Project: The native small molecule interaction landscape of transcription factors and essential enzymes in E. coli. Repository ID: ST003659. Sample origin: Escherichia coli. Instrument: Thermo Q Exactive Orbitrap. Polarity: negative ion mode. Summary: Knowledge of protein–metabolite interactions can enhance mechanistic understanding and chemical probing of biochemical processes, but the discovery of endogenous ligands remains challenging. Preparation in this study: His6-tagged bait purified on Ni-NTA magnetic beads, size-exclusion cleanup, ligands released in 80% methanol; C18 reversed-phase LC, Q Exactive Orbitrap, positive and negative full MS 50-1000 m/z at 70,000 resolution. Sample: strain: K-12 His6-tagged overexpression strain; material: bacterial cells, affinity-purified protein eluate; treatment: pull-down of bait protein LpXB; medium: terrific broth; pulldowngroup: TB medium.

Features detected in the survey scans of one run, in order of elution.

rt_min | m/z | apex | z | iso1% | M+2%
9.60 | 169.069 | 9.9e4 | - | - | -
9.60 | 387.293 | 9.2e4 | - | - | -
9.62 | 130.930 | 8.7e4 | - | - | -
9.66 | 297.046 | 9.0e4 | - | - | -
9.68 | 467.318 | 1.1e5 | - | - | -
9.68 | 419.301 | 1.0e5 | - | - | -
9.68 | 747.438 | 9.8e4 | - | - | -
9.70 | 620.382 | 1.2e5 | - | - | -
9.70 | 407.293 | 1.2e5 | - | - | -
9.70 | 401.181 | 1.2e5 | - | - | -
9.70 | 533.332 | 1.0e5 | - | - | -
9.70 | 226.108 | 9.5e4 | - | - | -
9.75 | 529.288 | 1.0e5 | - | - | -
9.77 | 172.097 | 8.3e4 | - | - | -
9.79 | 158.081 | 1.0e5 | - | - | -
9.79 | 169.016 | 8.1e4 | - | - | -
9.81 | 123.007 | 1.2e5 | - | - | -
9.81 | 294.182 | 1.2e5 | - | - | -
9.81 | 201.039 | 9.6e4 | - | - | -
9.83 | 385.186 | 1.4e5 | - | - | -
9.83 | 821.457 | 1.3e5 | - | - | -
9.83 | 439.246 | 1.2e5 | - | - | -
9.83 | 305.123 | 9.6e4 | - | - | -
9.83 | 333.155 | 9.4e4 | - | - | -
9.83 | 255.160 | 9.3e4 | - | - | -
9.83 | 161.044 | 9.2e4 | - | - | -
9.83 | 433.316 | 8.9e4 | - | - | -
9.83 | 445.241 | 8.8e4 | - | - | -
9.85 | 203.055 | 1.0e5 | - | - | -
9.85 | 755.545 | 9.6e4 | - | - | -
9.85 | 179.070 | 7.7e4 | - | - | -
9.87 | 143.047 | 9.8e4 | - | - | -
